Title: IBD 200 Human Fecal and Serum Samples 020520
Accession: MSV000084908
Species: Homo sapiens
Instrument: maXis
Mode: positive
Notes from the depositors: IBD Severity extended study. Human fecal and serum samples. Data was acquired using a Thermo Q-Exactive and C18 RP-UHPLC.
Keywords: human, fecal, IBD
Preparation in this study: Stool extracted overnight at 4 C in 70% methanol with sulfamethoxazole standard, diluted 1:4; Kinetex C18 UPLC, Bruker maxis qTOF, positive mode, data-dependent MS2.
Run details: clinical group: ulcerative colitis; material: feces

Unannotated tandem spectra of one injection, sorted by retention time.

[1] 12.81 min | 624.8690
"m/z (Th)","intensity"
"90.9768","3"
"158.9646","3"
"216.9237","8"
"226.9520","20"
"237.1065","2"
"251.1265","2"
"351.9582","2"
"393.9715","3"
"455.9910","3"
"475.9927","2"
"477.9886","2"
"540.0018","9"
"541.0123","3"
"558.0139","4"
"622.0270","100"
"623.0294","14"

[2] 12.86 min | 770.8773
"m/z (Th)","intensity"
"90.9760","4"
"137.0576","4"
"158.9613","6"
"159.0374","3"
"200.9527","7"
"216.9224","3"
"221.1112","4"
"223.0913","5"
"226.9512","100"
"228.9564","4"
"237.1087","7"
"293.1417","3"
"294.9392","4"
"298.9740","3"
"344.8594","3"
"351.1342","3"
"362.9254","31"
"381.1886","3"
"430.9084","14"
"498.9037","4"
"768.7275","4"

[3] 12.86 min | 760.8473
"m/z (Th)","intensity"
"90.9764","12"
"123.0403","15"
"158.9634","12"
"197.0787","9"
"200.9551","15"
"209.0811","5"
"216.9230","52"
"218.9207","14"
"226.9515","100"
"227.9607","7"
"237.1072","10"
"279.1948","6"
"284.9051","8"
"294.9379","9"
"298.9666","6"
"336.9161","6"
"352.9001","23"
"354.8964","19"
"362.9255","17"
"365.1912","5"
"420.8860","22"
"422.8917","9"
"430.9128","7"
"518.4531","7"
"575.3389","5"
"713.6979","7"
"757.6553","8"
"758.3915","6"

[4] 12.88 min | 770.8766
"m/z (Th)","intensity"
"90.9755","4"
"123.0373","5"
"137.0523","4"
"158.9644","14"
"159.0392","6"
"164.0858","4"
"179.0990","4"
"195.1006","4"
"200.9519","14"
"209.0784","7"
"217.0806","4"
"226.9514","100"
"235.1309","5"
"237.1073","4"
"253.1018","5"
"294.9358","11"
"295.1483","5"
"362.9245","45"
"367.1741","5"
"383.1082","4"
"420.8917","4"
"423.2060","5"
"430.9166","21"
"434.9447","4"
"711.6703","5"
"767.3966","5"
"767.7263","5"

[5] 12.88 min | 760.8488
"m/z (Th)","intensity"
"90.9775","8"
"103.0111","5"
"123.0436","9"
"158.9629","19"
"200.9544","9"
"216.9218","30"
"226.9526","100"
"243.0221","6"
"277.1347","6"
"284.9310","5"
"295.0957","5"
"299.1133","5"
"327.0818","5"
"336.9250","6"
"351.1475","6"
"352.8979","38"
"353.9166","7"
"354.8951","13"
"362.9281","11"
"420.8806","17"
"422.8779","10"
"430.9160","12"
"431.8919","5"
"490.8645","6"
"544.4225","5"
"556.8597","9"
"642.8354","4"

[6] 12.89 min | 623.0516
"m/z (Th)","intensity"
"80.9473","8"
"90.9768","22"
"158.9628","52"
"181.0857","7"
"193.0868","12"
"200.9527","24"
"216.9214","36"
"218.9221","9"
"226.9504","56"
"237.1097","15"
"265.1039","10"
"267.1198","9"
"269.1323","9"
"275.1694","8"
"289.9377","11"
"290.9266","8"
"307.1508","9"
"351.9600","9"
"393.9612","11"
"411.9854","12"
"455.9885","11"
"476.0001","12"
"477.9889","40"
"540.0079","100"
"541.0067","11"
"558.0125","17"
"559.1339","7"
"620.0279","7"

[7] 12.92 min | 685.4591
"m/z (Th)","intensity"
"90.9740","32"
"123.0403","16"
"132.9885","16"
"137.0567","14"
"158.9629","48"
"165.0498","18"
"197.0796","14"
"200.9503","15"
"216.9216","63"
"218.9236","20"
"221.1119","20"
"226.9501","100"
"238.1179","15"
"243.9382","13"
"253.1033","14"
"272.9738","13"
"296.1595","20"
"336.9171","14"
"345.1578","14"
"352.9009","16"
"367.1772","17"
"386.1818","18"
"481.2377","14"
"683.5632","15"
"683.6372","28"

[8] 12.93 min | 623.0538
"m/z (Th)","intensity"
"90.9776","11"
"153.0863","9"
"158.9633","36"
"165.0508","9"
"175.0409","12"
"193.0868","9"
"195.1012","14"
"200.9529","17"
"216.9236","64"
"218.9162","26"
"226.9517","78"
"237.1084","18"
"250.0992","10"
"267.0993","9"
"270.0031","14"
"311.1429","10"
"331.9561","13"
"351.9625","11"
"352.8982","9"
"393.9685","16"
"415.9750","12"
"455.9770","13"
"475.9970","20"
"477.9943","31"
"540.0033","100"
"541.0142","20"
"558.0153","29"
"619.4373","13"

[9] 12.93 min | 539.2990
"m/z (Th)","intensity"
"64.9774","12"
"123.0418","9"
"132.9914","5"
"137.0580","6"
"179.0658","7"
"181.0859","6"
"192.0764","5"
"193.0848","5"
"200.9514","100"
"201.9558","6"
"209.0794","9"
"223.0908","6"
"226.9528","5"
"237.1126","16"
"249.1134","5"
"251.1296","7"
"256.2619","11"
"277.1405","9"
"279.1227","10"
"280.1274","5"
"291.1635","5"
"293.1342","5"
"295.1115","5"
"295.1629","6"
"311.2964","10"
"336.9272","9"
"537.2594","13"
"537.3024","8"

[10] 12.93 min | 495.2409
"m/z (Th)","intensity"
"90.9757","44"
"123.0421","12"
"158.9646","100"
"162.9990","11"
"165.0585","7"
"165.0916","5"
"179.0660","7"
"181.0844","11"
"193.0875","7"
"205.0845","6"
"209.0816","7"
"221.1126","7"
"223.0889","6"
"226.9521","62"
"237.1084","29"
"251.0850","6"
"279.1176","6"
"309.1624","12"
"318.7982","6"
"319.2162","5"
"321.1655","5"
"493.2246","12"

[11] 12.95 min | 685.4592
"m/z (Th)","intensity"
"123.0407","31"
"158.9631","32"
"179.0710","17"
"197.0815","16"
"200.9487","14"
"209.0834","12"
"216.9207","30"
"218.0504","13"
"218.9212","38"
"221.1173","13"
"226.9517","100"
"237.1072","23"
"238.1108","12"
"243.9375","10"
"252.1293","10"
"288.9486","13"
"309.1694","20"
"311.1484","12"
"353.1654","13"
"394.8957","11"
"412.8496","13"
"438.1901","13"
"572.8597","13"
"682.4708","12"
"683.3797","14"
"683.4321","12"
"683.6342","47"

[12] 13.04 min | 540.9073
"m/z (Th)","intensity"
"64.9767","6"
"83.0622","4"
"123.0407","11"
"158.9688","4"
"179.0667","5"
"181.0847","5"
"195.0981","5"
"197.0808","4"
"200.9519","100"
"211.0991","4"
"226.9553","7"
"235.1301","4"
"256.2628","10"
"274.2678","3"
"277.0628","4"
"283.2676","5"
"311.2925","7"
"312.2952","5"
"336.9252","4"

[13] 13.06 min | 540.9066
"m/z (Th)","intensity"
"111.0871","2"
"123.0426","6"
"124.0492","3"
"125.0201","2"
"137.0572","4"
"158.9628","5"
"163.0710","3"
"181.0802","2"
"200.9520","100"
"226.9487","7"
"233.1140","2"
"237.1090","3"
"237.1501","3"
"253.1046","2"
"256.2658","2"
"268.9366","7"
"309.1663","2"
"311.2903","4"
"336.9245","26"
"337.9344","2"
"338.9285","3"
"349.2054","3"
"404.9116","6"
"539.2765","9"
"539.3231","2"

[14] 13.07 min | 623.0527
"m/z (Th)","intensity"
"90.9759","31"
"123.1139","8"
"137.0572","10"
"158.9625","51"
"181.0820","7"
"200.9499","29"
"209.0780","9"
"216.9218","52"
"216.9713","9"
"218.9179","9"
"226.9523","94"
"323.1567","8"
"331.9526","21"
"336.9326","8"
"353.9183","9"
"355.1703","8"
"393.9779","13"
"415.9710","15"
"416.9476","7"
"455.9908","36"
"475.9827","9"
"477.9879","44"
"538.0056","11"
"540.0075","100"
"541.0129","12"
"558.0138","29"
"620.7458","8"

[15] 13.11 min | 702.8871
"m/z (Th)","intensity"
"90.9766","4"
"158.9645","16"
"200.9496","4"
"226.9516","100"
"227.9552","5"
"228.9560","2"
"294.9395","5"
"362.9262","17"
"430.9116","7"

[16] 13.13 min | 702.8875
"m/z (Th)","intensity"
"90.9749","6"
"158.9636","16"
"226.9506","100"
"227.9560","5"
"228.9605","2"
"294.9377","6"
"362.9263","20"
"430.9113","7"

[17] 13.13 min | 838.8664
"m/z (Th)","intensity"
"90.9765","6"
"158.9641","11"
"200.9514","8"
"226.9507","99"
"227.9518","5"
"294.9381","18"
"295.9626","2"
"307.1891","3"
"336.9296","2"
"362.9254","73"
"364.9336","3"
"430.9136","100"
"431.9180","8"
"472.9073","3"
"498.9008","16"
"499.9016","3"
"566.8909","14"
"568.9014","2"
"634.8744","3"
"702.8612","4"

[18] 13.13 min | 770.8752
"m/z (Th)","intensity"
"90.9755","4"
"158.9644","12"
"160.9666","2"
"200.9505","3"
"226.9514","100"
"227.9523","4"
"228.9520","2"
"294.9400","11"
"362.9268","49"
"363.9297","4"
"430.9191","20"
"431.9173","3"
"498.8986","4"
"540.8838","2"
"566.8853","3"

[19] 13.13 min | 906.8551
"m/z (Th)","intensity"
"90.9753","8"
"158.9642","14"
"200.9516","8"
"207.0554","3"
"223.0949","3"
"226.9511","89"
"294.9417","10"
"362.9252","81"
"363.9216","6"
"404.9130","4"
"430.9142","100"
"431.9210","6"
"432.9170","7"
"462.8746","4"
"497.9455","3"
"498.9044","39"
"499.9032","4"
"566.8871","23"
"608.8751","6"
"634.8730","20"
"635.8730","3"
"702.8552","9"
"770.8571","4"

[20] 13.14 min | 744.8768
"m/z (Th)","intensity"
"83.0614","18"
"90.9770","4"
"158.9630","8"
"200.9517","100"
"226.9506","38"
"268.9349","4"
"336.9262","80"
"352.9050","5"
"365.1897","3"
"404.9144","33"
"415.2071","3"
"430.9123","4"
"442.8641","3"
"446.9056","7"
"472.9010","19"
"473.9067","4"
"540.8917","9"
"592.8053","3"
"650.8641","3"

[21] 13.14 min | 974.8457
"m/z (Th)","intensity"
"90.9763","7"
"158.9645","12"
"200.9516","3"
"226.9513","68"
"227.9545","4"
"294.9415","10"
"362.9253","62"
"363.9288","8"
"404.9155","5"
"430.9143","100"
"431.9041","4"
"472.9060","5"
"498.9007","43"
"514.8597","4"
"566.8875","38"
"567.8950","4"
"568.9318","4"
"572.8431","5"
"634.8762","23"
"702.8668","24"
"703.8636","4"
"770.8450","14"
"771.8669","3"
"838.8388","6"
"906.8127","3"

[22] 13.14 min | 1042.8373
"m/z (Th)","intensity"
"158.9641","38"
"200.9565","9"
"226.9514","100"
"227.9548","8"
"294.9363","7"
"362.9260","53"
"404.9238","7"
"420.8810","6"
"430.9141","84"
"431.9219","12"
"432.9224","7"
"472.9005","10"
"498.8997","61"
"499.9043","9"
"557.8719","6"
"566.8865","59"
"634.8777","51"
"702.8644","59"
"703.8663","9"
"704.8776","10"
"770.8541","35"
"776.8187","7"
"838.8350","17"

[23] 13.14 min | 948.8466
"m/z (Th)","intensity"
"158.9636","25"
"200.9541","16"
"216.9253","8"
"226.9518","100"
"284.9205","5"
"293.1084","6"
"310.9244","5"
"336.9256","60"
"362.9265","33"
"378.9268","6"
"404.9161","44"
"430.9138","20"
"472.9030","79"
"488.8721","6"
"498.8958","8"
"536.8711","6"
"540.8837","46"
"541.8864","11"
"566.8892","6"
"582.8756","7"
"608.8774","44"
"610.8705","6"
"676.8636","12"
"718.8563","10"
"744.8456","6"

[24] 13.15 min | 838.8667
"m/z (Th)","intensity"
"90.9762","3"
"158.9649","10"
"226.9515","100"
"227.9517","5"
"294.9386","16"
"362.9262","69"
"363.9269","6"
"430.8678","4"
"430.9129","69"
"431.9197","4"
"432.9200","4"
"472.8983","2"
"498.9013","18"
"566.8893","11"
"567.8916","2"
"634.8772","5"
"635.8854","2"
"702.8741","4"

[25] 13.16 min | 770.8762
"m/z (Th)","intensity"
"90.9756","5"
"158.9629","10"
"226.9513","100"
"227.9539","4"
"294.9368","4"
"362.9265","39"
"363.9262","4"
"430.9140","28"
"431.9175","3"
"498.8978","5"
"702.8625","2"

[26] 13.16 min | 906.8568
"m/z (Th)","intensity"
"90.9771","8"
"158.9650","20"
"180.0887","2"
"200.9499","7"
"218.9165","2"
"226.9511","100"
"227.9554","3"
"294.9376","14"
"336.9279","3"
"362.9262","82"
"363.9268","4"
"404.9111","5"
"420.8784","2"
"430.9132","82"
"431.9188","7"
"432.9139","6"
"472.9117","3"
"495.8578","2"
"498.9009","35"
"499.9044","3"
"505.8646","2"
"540.8893","3"
"566.8916","17"
"634.8756","15"
"685.4341","2"
"702.8737","6"
"703.8889","2"
"770.8444","2"

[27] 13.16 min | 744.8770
"m/z (Th)","intensity"
"64.9772","3"
"83.0606","7"
"90.9779","4"
"158.9641","10"
"200.9514","100"
"201.9536","2"
"216.9223","3"
"226.9512","24"
"227.9581","3"
"268.9603","3"
"277.1355","3"
"294.9358","3"
"310.9258","4"
"325.1281","3"
"336.9264","95"
"337.9259","4"
"362.9293","5"
"378.9189","5"
"379.0751","2"
"404.9138","48"
"430.9071","2"
"446.9058","4"
"472.9020","16"
"540.8865","8"

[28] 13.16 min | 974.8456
"m/z (Th)","intensity"
"158.9633","15"
"226.9510","51"
"227.9521","8"
"253.0992","3"
"294.9357","11"
"362.9255","54"
"363.9301","4"
"404.9133","3"
"430.9142","100"
"431.9254","9"
"472.9000","5"
"498.8991","30"
"499.9069","8"
"500.9113","3"
"564.8251","3"
"566.8886","59"
"567.8886","4"
"568.8950","5"
"572.8375","4"
"582.8743","4"
"634.8785","22"
"635.8751","3"
"702.8583","28"
"703.8753","3"
"770.8474","11"
"772.8403","3"
"838.8354","7"
"906.8365","4"

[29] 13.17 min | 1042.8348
"m/z (Th)","intensity"
"158.9634","18"
"200.9496","5"
"226.9509","100"
"336.9269","6"
"362.9247","50"
"430.9162","100"
"431.9207","6"
"432.9178","5"
"472.8964","5"
"498.9026","62"
"499.8892","5"
"504.8524","5"
"566.8890","74"
"567.8978","7"
"568.8832","10"
"608.8990","5"
"634.8718","60"
"635.8679","5"
"650.8559","7"
"702.8638","51"
"703.8638","6"
"704.8730","5"
"708.8294","9"
"770.8563","29"
"771.8636","8"
"838.8466","15"
"839.8367","6"
"906.8293","4"

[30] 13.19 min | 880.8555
"m/z (Th)","intensity"
"90.9756","10"
"158.9647","12"
"200.9533","32"
"226.9500","34"
"268.9391","6"
"336.9276","100"
"362.9207","5"
"404.9156","43"
"405.9212","4"
"411.2031","4"
"430.9047","4"
"472.8999","49"
"498.9030","4"
"540.8895","31"
"582.8921","7"
"608.8738","24"
"609.8760","5"
"676.8585","7"
"677.8665","4"
"744.8419","5"
"786.8468","3"
"787.8712","4"

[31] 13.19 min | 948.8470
"m/z (Th)","intensity"
"90.9775","12"
"158.9609","13"
"200.9516","12"
"226.9500","53"
"294.9398","6"
"336.9263","77"
"338.9341","9"
"362.9252","9"
"404.9160","65"
"430.9118","20"
"472.9021","97"
"473.9037","13"
"483.2190","7"
"540.8906","100"
"541.8836","8"
"608.8791","35"
"676.8713","15"
"702.8611","7"
"786.8789","6"

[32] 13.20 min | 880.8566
"m/z (Th)","intensity"
"90.9774","6"
"123.0425","3"
"158.9636","10"
"200.9506","27"
"226.9512","42"
"268.9373","8"
"294.9389","6"
"311.1512","4"
"336.9265","100"
"337.9352","4"
"362.9297","10"
"383.2035","3"
"404.9138","53"
"430.9090","14"
"444.8746","4"
"472.9035","63"
"540.8894","26"
"541.8836","4"
"542.8884","5"
"582.8848","5"
"608.8777","19"
"609.8817","5"

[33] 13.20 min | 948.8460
"m/z (Th)","intensity"
"158.9619","12"
"200.9509","27"
"226.9506","41"
"336.9280","81"
"362.9264","10"
"404.9148","51"
"430.9183","5"
"472.9070","100"
"473.8982","7"
"536.8793","6"
"540.8896","60"
"541.8945","9"
"543.8961","5"
"608.8762","65"
"609.8992","5"
"610.8790","5"
"676.8645","26"
"677.8686","5"
"718.8441","5"
"744.8463","14"
"744.9023","8"

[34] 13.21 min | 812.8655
"m/z (Th)","intensity"
"158.9656","20"
"179.0648","6"
"195.0973","6"
"200.9525","49"
"226.9518","46"
"238.1178","6"
"294.9441","5"
"324.1311","5"
"336.9262","100"
"337.9319","5"
"338.9298","5"
"362.9250","8"
"404.9144","35"
"430.9057","12"
"439.2003","7"
"468.8886","6"
"472.9023","39"
"473.8984","7"
"514.8906","11"
"540.8910","13"
"582.8835","5"
"786.8524","6"

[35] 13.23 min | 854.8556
"m/z (Th)","intensity"
"158.9668","9"
"174.9530","9"
"197.0812","7"
"200.9556","15"
"226.9498","100"
"227.9545","6"
"306.8932","10"
"308.8855","10"
"310.9301","12"
"336.9352","6"
"362.9280","13"
"378.9140","43"
"379.9171","6"
"404.9095","7"
"430.9109","17"
"442.8652","15"
"444.8641","6"
"445.8608","8"
"446.8463","6"
"446.9015","57"
"510.8481","6"
"514.8929","35"
"540.8973","11"
"582.8791","27"
"608.8672","11"
"734.8582","6"

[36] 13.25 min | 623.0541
"m/z (Th)","intensity"
"90.9767","6"
"158.9627","7"
"200.9503","19"
"226.9503","7"
"236.9073","9"
"280.8948","29"
"281.8928","5"
"282.8937","16"
"331.9561","10"
"348.8822","9"
"351.9629","10"
"353.9545","7"
"373.9691","6"
"393.9714","14"
"395.9760","8"
"413.9828","9"
"415.9723","15"
"416.8693","5"
"433.9832","6"
"455.9897","14"
"475.9963","20"
"477.9899","43"
"478.9826","5"
"540.0061","100"
"541.0142","6"
"558.0213","29"
"559.0223","7"

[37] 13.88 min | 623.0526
"m/z (Th)","intensity"
"289.9443","6"
"291.9383","4"
"331.9537","9"
"351.9606","6"
"353.9583","4"
"393.9699","18"
"413.9765","12"
"415.9724","12"
"455.9853","15"
"475.9937","18"
"477.9892","35"
"478.9932","5"
"540.0064","100"
"541.0089","10"
"558.0161","33"

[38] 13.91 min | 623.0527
"m/z (Th)","intensity"
"289.9435","5"
"331.9515","7"
"351.9617","7"
"353.9571","5"
"393.9712","19"
"395.9691","4"
"413.9768","12"
"415.9705","11"
"455.9874","18"
"457.9838","5"
"475.9946","15"
"477.9895","38"
"540.0063","100"
"541.0107","12"
"558.0183","28"
